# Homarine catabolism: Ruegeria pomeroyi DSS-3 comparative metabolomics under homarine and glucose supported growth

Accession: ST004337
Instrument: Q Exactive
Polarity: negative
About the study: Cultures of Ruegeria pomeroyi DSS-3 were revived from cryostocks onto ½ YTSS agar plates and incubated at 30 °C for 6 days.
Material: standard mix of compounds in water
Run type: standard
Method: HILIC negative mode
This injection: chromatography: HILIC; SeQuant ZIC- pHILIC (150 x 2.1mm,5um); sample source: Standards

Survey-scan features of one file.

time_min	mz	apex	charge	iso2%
3.81	141.0005	8.8e4	-	-
3.81	257.2396	4.7e4	-	-
3.83	96.9762	2.0e5	-	-
3.83	84.9500	7.6e4	-	-
3.83	175.0004	6.3e4	-	-
3.83	61.0261	6.2e4	-	-
3.83	99.9246	5.8e4	-	-
3.83	96.9588	3.8e4	-	-
3.84	93.0333	1.9e5	-	-
3.84	237.9966	1.0e5	-	-
3.84	151.0028	6.9e4	-	-
3.84	152.0456	6.7e4	-	-
3.84	140.0455	5.4e4	-	-
3.84	118.0036	3.8e4	-	-
3.86	69.0082	9.4e4	-	-
3.86	61.0166	8.9e4	-	-
3.86	61.0263	6.2e4	-	-
3.86	326.9842	4.8e4	-	-
3.87	166.9977	5.2e4	-	-
3.87	206.1625	5.1e4	-	-
3.87	107.0127	4.5e4	-	-
3.89	61.0012	2.1e5	-	-
3.89	135.0666	1.1e5	-	-
3.89	123.0076	9.9e4	-	-
3.89	76.0109	6.1e4	-	-
3.89	128.0091	5.8e4	-	-
3.89	201.0879	5.3e4	-	-
3.89	108.0385	4.7e4	-	-
3.90	133.0509	2.8e5	-	-
3.90	148.0507	2.3e5	-	-
3.90	130.0400	2.0e5	-	-
3.90	171.0668	1.9e5	-	-
3.90	100.9449	1.9e5	-	-
3.90	118.0399	1.8e5	-	-
3.90	157.0510	1.7e5	-	-
3.90	177.0774	1.1e5	-	-
3.90	121.0396	8.8e4	-	-
3.90	95.0126	7.4e4	-	-
3.90	162.0776	7.4e4	-	-
3.90	119.0603	7.4e4	-	-
3.90	160.0507	7.3e4	-	-
3.90	146.0350	6.4e4	-	-
3.90	187.0619	6.2e4	-	-
3.90	185.0824	6.0e4	-	-
3.90	164.0821	5.6e4	-	-
3.92	61.1154	2.1e5	-	-
3.92	61.0359	1.2e5	-	-
3.92	154.0864	1.1e5	-	-
3.92	226.8996	6.5e4	-	-
3.92	283.6374	5.6e4	-	-
3.92	123.9440	3.8e4	-	-
3.94	122.0348	1.7e5	-	-
3.94	101.0596	1.6e5	-	-
3.94	96.0554	1.5e5	-	-
3.94	96.0078	1.5e5	-	-
3.94	214.0799	1.5e5	-	-
3.94	175.0617	1.5e5	-	-
3.94	146.0714	1.1e5	-	-
3.94	149.0459	1.1e5	-	-
3.94	281.2485	1.1e5	-	-
3.94	93.0082	1.1e5	-	-
3.94	248.0797	8.4e4	-	-
3.94	133.0396	7.7e4	-	-
3.94	110.0429	7.6e4	-	-
3.94	107.0370	6.3e4	-	-
3.94	183.0668	5.7e4	-	-
3.95	136.0506	2.4e5	-	-
3.95	134.0713	1.0e5	-	-
3.95	188.0925	6.4e4	-	-
3.95	170.9961	5.8e4	-	-
3.95	272.8832	5.2e4	-	-
3.97	61.0168	1.6e5	-	-
3.97	123.0189	5.3e4	-	-
3.98	320.0843	1.1e5	-	-
3.98	135.9700	3.7e4	-	-
4.00	131.0532	1.6e5	-	-
4.00	63.9994	8.6e4	-	-
4.02	282.9616	2.2e5	-	-
4.02	77.9683	4.3e4	-	-
4.04	360.9389	7.7e4	-	-
4.04	577.0953	7.4e4	-	-
4.04	269.2486	5.7e4	-	-
4.05	116.0242	7.1e4	-	-
4.07	172.0620	6.0e4	-	-
4.07	242.9776	5.0e4	-	-
4.07	285.2703	4.8e4	-	-
4.08	109.9947	2.4e5	-	-
4.08	61.9981	1.1e5	-	-
4.08	226.8972	6.5e4	-	-
4.08	76.0109	4.4e4	-	-
4.10	61.0007	3.2e5	-	-
4.10	61.0167	1.3e5	-	-
4.10	81.9519	8.8e4	-	-
4.12	208.9212	1.7e5	-	-
4.12	214.0809	1.3e5	-	-
4.12	256.9560	6.1e4	-	-
4.13	218.9998	9.8e4	-	-
4.13	372.9679	6.5e4	-	-
4.15	152.0376	1.5e5	-	-
4.15	82.0479	1.1e5	-	-
4.15	402.1953	9.5e4	-	-
4.15	277.0534	9.2e4	-	-
4.15	85.0395	4.4e4	-	-
4.15	171.1018	4.3e4	-	-
4.16	398.1022	5.7e4	-	-
4.16	112.0140	3.7e4	-	-
4.18	148.9880	7.8e4	-	-
4.18	123.9011	4.9e4	-	-
4.20	67.0289	6.4e4	-	-
4.23	114.9329	4.6e4	-	-
4.25	131.0532	1.7e5	-	-
4.25	61.0025	1.1e5	-	-
4.25	202.0728	6.0e4	-	-
4.25	174.0776	5.3e4	-	-
4.27	187.0617	6.0e4	-	-
4.27	152.0456	4.9e4	-	-
4.28	105.0446	3.4e5	-	-
4.28	130.0400	3.1e5	-	-
4.28	131.0353	2.9e5	-	-
4.28	121.0508	2.8e5	-	-
4.28	133.0508	2.8e5	-	-
4.28	118.0399	2.6e5	-	-
4.28	171.0667	2.4e5	-	-
4.28	159.0667	2.4e5	-	-
4.28	123.0552	2.4e5	-	-
4.28	163.0616	2.2e5	-	-
4.28	147.0666	1.8e5	-	-
4.28	107.0239	1.8e5	-	-
4.28	162.0665	1.7e5	-	-
4.28	144.0556	1.5e5	-	-
4.28	122.0348	1.5e5	-	-
4.28	173.0824	1.3e5	-	-
4.28	198.0779	1.3e5	-	-
4.28	90.0086	1.2e5	-	-
4.28	172.0620	1.2e5	-	-
4.28	189.0774	1.1e5	-	-
4.28	149.0459	1.0e5	-	-
4.28	200.0935	9.7e4	-	-
4.28	119.0603	8.8e4	-	-
4.28	165.0773	8.0e4	-	-
4.28	146.0350	7.9e4	-	-
4.28	160.0507	7.8e4	-	-
4.28	162.0776	7.6e4	-	-
4.28	190.0728	7.5e4	-	-
4.28	116.0242	7.2e4	-	-
4.28	133.0396	6.9e4	-	-
4.28	161.0823	6.9e4	-	-
4.28	225.0890	6.5e4	-	-
4.28	161.0459	6.5e4	-	-
4.28	119.0239	5.4e4	-	-
4.28	127.0502	5.4e4	-	-
4.28	173.0459	5.2e4	-	-
4.28	203.0932	4.9e4	-	-
4.28	164.0820	4.5e4	-	-
4.28	184.0621	4.4e4	-	-
4.28	185.0821	4.2e4	-	-
4.28	204.0886	4.2e4	-	-
4.28	160.0619	3.6e4	-	-
4.30	74.0235	3.0e5	-	-
4.30	76.9868	7.3e4	-	-
4.30	297.1529	4.3e4	-	-
4.30	61.0367	4.3e4	-	-
4.30	272.8833	4.2e4	-	-
4.30	195.9053	4.0e4	-	-
4.31	216.0885	6.1e4	-	-
4.31	129.0546	4.9e4	-	-
4.31	135.0301	4.8e4	-	-
4.31	144.0656	3.9e4	-	-
4.33	61.0169	9.4e4	-	-
4.33	84.0272	4.1e4	-	-
4.34	298.0037	4.6e4	-	-
4.34	118.0035	4.1e4	-	-
4.36	172.9572	1.9e5	-	-
4.36	115.0057	4.6e4	-	-
4.41	213.0737	1.5e5	-	-
4.41	152.0320	5.2e4	-	-
4.44	154.9464	9.0e4	-	-
4.44	206.0465	3.7e4	-	-
4.46	69.0082	1.2e5	-	-
4.46	76.9868	1.1e5	-	-
4.46	140.0454	4.8e4	-	-
4.46	121.0032	4.1e4	-	-
4.47	85.9983	5.1e4	-	-
4.47	164.0456	4.5e4	-	-
4.49	61.0090	5.0e4	-	-
4.50	378.8474	5.6e4	-	-
4.50	78.9656	5.1e4	-	-
4.52	179.9965	1.4e5	-	-
4.52	61.0160	1.0e5	-	-
4.53	300.8701	1.2e5	-	-
4.53	171.1018	6.4e4	-	-
4.53	437.0864	4.4e4	-	-
4.55	316.7389	2.6e5	-	-
4.55	133.0508	2.5e5	-	-
4.55	136.0505	2.4e5	-	-
4.55	157.0509	2.3e5	-	-
4.55	121.0508	2.3e5	-	-
4.55	171.0667	2.2e5	-	-
4.55	150.0663	2.1e5	-	-
4.55	147.0666	1.8e5	-	-
4.55	186.0777	1.8e5	-	-
4.55	111.0552	1.7e5	-	-
4.55	124.0505	1.6e5	-	-
4.55	162.0664	1.5e5	-	-
4.55	175.0617	1.1e5	-	-
4.55	119.0603	9.1e4	-	-
4.55	420.1041	4.5e4	-	-
4.55	94.0034	4.3e4	-	-
4.55	123.9036	3.7e4	-	-
4.56	380.7139	2.9e5	-	-
4.56	66.0085	1.6e5	-	-
4.56	214.0806	1.4e5	-	-
4.56	161.0823	7.5e4	-	-
4.56	123.0666	5.8e4	-	-
4.56	204.0884	4.3e4	-	-
4.58	443.6434	1.2e5	-	-
4.58	276.7991	8.9e4	-	-
4.58	226.8904	5.7e4	-	-
4.59	312.8705	3.6e5	-	-
4.59	61.0170	1.4e5	-	-
4.59	537.9484	1.2e5	-	-
4.59	215.8373	9.9e4	-	-
4.59	248.0798	7.3e4	-	-
4.59	76.0109	5.8e4	-	-
4.59	61.0269	5.4e4	-	-
4.59	117.0909	5.4e4	-	-
4.61	318.7373	1.6e5	-	-
4.63	206.1625	4.6e4	-	-
4.64	131.0352	2.2e5	-	-
4.64	270.8122	6.5e4	-	-
4.64	127.0501	4.4e4	-	-
4.66	110.0348	2.3e5	-	-
4.66	123.0552	2.1e5	-	-
4.66	159.0667	1.9e5	-	-
4.66	95.0238	1.6e5	-	-
4.66	108.0555	1.2e5	-	-
4.66	67.0289	1.0e5	-	-
4.66	135.0665	1.0e5	-	-
4.66	167.0164	7.4e4	-	-
4.66	63.9913	7.2e4	-	-
4.66	172.0620	7.0e4	-	-
4.66	135.0302	5.6e4	-	-
4.66	94.0286	3.8e4	-	-
4.66	210.0780	3.7e4	-	-
4.67	250.9953	1.6e5	-	-
4.67	211.8820	7.3e4	-	-
4.67	123.0189	5.1e4	-	-
4.69	146.9650	9.1e4	-	-
4.69	333.0432	6.5e4	-	-
4.69	265.9431	4.0e4	-	-
4.70	285.2707	4.9e4	-	-
4.72	329.0851	2.7e5	-	-
4.73	214.0810	1.1e5	-	-
4.73	235.9533	4.7e4	-	-
4.73	106.9797	4.1e4	-	-
4.75	377.1056	6.9e4	-	-
4.75	206.1625	4.7e4	-	-
4.76	187.9992	2.0e5	-	-
4.76	355.0251	1.1e5	-	-
4.76	339.9831	5.9e4	-	-
4.79	330.0883	4.2e4	-	-
4.79	71.0126	3.8e4	-	-
4.82	283.6296	3.7e4	-	-
4.84	142.0499	1.3e5	-	-
4.84	61.0162	8.3e4	-	-
4.84	241.2169	3.8e4	-	-
4.84	417.9606	3.7e4	-	-
4.85	433.1145	1.9e5	-	-
4.85	135.0432	1.8e5	-	-
4.85	168.0213	8.5e4	-	-
4.85	455.0967	6.1e4	-	-
4.87	167.0166	6.4e4	-	-
4.87	146.0238	5.2e4	-	-
4.87	226.8841	4.2e4	-	-
4.87	337.3307	3.9e4	-	-
4.88	171.0667	1.9e5	-	-
4.88	163.0616	1.8e5	-	-
4.88	123.0665	8.2e4	-	-
4.88	146.0350	5.3e4	-	-
4.88	164.0457	5.1e4	-	-
4.88	187.0618	4.4e4	-	-
4.88	190.0729	4.2e4	-	-
4.88	123.0188	3.9e4	-	-
4.90	61.0359	1.0e5	-	-
4.90	350.0717	7.9e4	-	-
4.90	61.0140	6.4e4	-	-
4.90	61.0264	4.9e4	-	-
4.90	332.0614	4.6e4	-	-
4.90	135.9699	4.5e4	-	-
4.91	312.0949	1.7e5	-	-
4.91	477.1771	5.5e4	-	-
4.91	164.0820	4.0e4	-	-
4.93	533.1859	1.8e5	1	-
4.93	85.9983	4.1e4	-	-
4.95	169.0165	4.5e4	-	-
4.98	241.2169	4.7e4	-	-
5.01	288.0714	1.9e5	-	-
5.02	100.9449	1.7e5	-	-
5.04	164.0344	4.5e4	-	-
5.05	161.0458	4.6e4	-	-
5.05	404.0334	3.7e4	-	-
5.07	65.0132	3.5e5	-	-
5.07	92.0241	3.3e5	-	-
5.07	66.0085	1.8e5	-	-
5.07	107.0432	1.7e5	-	-
5.07	124.0505	1.6e5	-	-
5.07	69.0082	9.6e4	-	-
5.07	328.0637	7.8e4	-	-
5.07	84.0191	6.7e4	-	-
5.07	160.0619	5.0e4	-	-
5.07	138.0298	5.0e4	-	-
5.07	265.1572	4.8e4	-	-
5.07	202.0728	4.5e4	-	-
5.07	133.0396	4.5e4	-	-
5.07	225.0890	4.1e4	-	-
5.07	84.0272	4.0e4	-	-
5.08	302.0659	7.0e4	-	-
5.08	119.0239	4.4e4	-	-
5.11	204.9126	3.7e4	-	-
5.13	214.0801	1.4e5	-	-
5.13	115.0025	5.6e4	-	-
5.13	173.9566	5.1e4	-	-
5.13	294.1793	4.4e4	-	-
5.13	157.0862	3.8e4	-	-
5.16	116.0342	3.7e4	-	-
5.18	61.0166	1.2e5	-	-
5.18	172.0620	7.4e4	-	-
5.18	161.0824	6.5e4	-	-
5.25	170.9960	4.5e4	-	-
5.29	114.9329	5.1e4	-	-
5.29	226.8803	3.8e4	-	-
5.30	130.0399	2.3e5	-	-
5.30	187.0618	7.0e4	-	-
5.30	61.0266	5.2e4	-	-
5.30	225.0889	5.1e4	-	-
5.30	77.9683	4.8e4	-	-
5.30	133.0590	4.7e4	-	-
5.30	474.2856	4.3e4	-	-
5.30	157.0113	3.9e4	-	-
5.30	89.0133	3.9e4	-	-
5.32	232.9243	5.4e4	-	-
5.32	437.0866	5.2e4	-	-
5.32	78.9657	3.7e4	-	-
5.33	183.0669	5.1e4	-	-
5.33	241.2170	4.0e4	-	-
5.35	136.0505	2.1e5	-	-
5.35	159.0667	1.6e5	-	-
5.35	135.0553	4.8e4	-	-
5.35	164.0456	4.5e4	-	-
5.35	80.9156	3.7e4	-	-
5.37	82.0286	2.9e5	-	-
5.37	96.0555	1.1e5	-	-
5.37	98.0347	7.9e4	-	-
5.37	140.0455	4.9e4	-	-
5.37	162.9592	4.8e4	-	-
5.37	119.0239	4.7e4	-	-
5.37	108.0385	4.2e4	-	-
5.38	146.9650	5.8e4	-	-
5.38	122.9664	4.7e4	-	-
5.40	61.0143	6.8e4	-	-
5.40	228.9315	4.3e4	-	-
5.41	90.0085	7.5e4	-	-
5.41	190.0727	5.5e4	-	-
5.41	129.0546	4.2e4	-	-
5.43	76.9868	1.0e5	-	-
5.43	144.0557	9.7e4	-	-
5.43	162.0776	8.0e4	-	-
5.45	257.2393	4.7e4	-	-
5.45	71.0126	4.1e4	-	-
5.46	194.9052	2.0e5	-	-
5.46	100.9449	1.7e5	-	-
5.46	61.0167	1.1e5	-	-
5.46	117.9275	8.0e4	-	-
5.48	154.9464	1.8e5	-	-
5.49	171.0668	2.4e5	-	-
5.49	131.0353	2.3e5	-	-
5.49	148.0506	2.3e5	-	-
5.49	163.0616	2.1e5	-	-
5.49	147.0666	2.1e5	-	-
5.49	177.0772	1.3e5	-	-
5.49	135.0666	1.3e5	-	-
5.49	175.0617	1.2e5	-	-
5.49	189.0774	1.1e5	-	-
5.49	198.0780	1.0e5	-	-
5.49	172.0621	8.6e4	-	-
5.49	185.0822	7.7e4	-	-
5.49	202.0727	7.2e4	-	-
5.49	174.0777	6.6e4	-	-
5.49	200.0936	5.9e4	-	-
5.49	151.0615	5.3e4	-	-
5.49	160.0507	5.2e4	-	-
5.49	216.0885	4.9e4	-	-
5.49	150.0299	4.7e4	-	-
5.49	89.0133	4.7e4	-	-
5.49	140.0455	4.5e4	-	-
5.51	214.0809	8.9e4	-	-
5.51	206.0464	5.3e4	-	-
5.53	61.0009	1.9e5	-	-
5.53	235.9531	4.9e4	-	-
5.54	226.8770	3.9e4	-	-
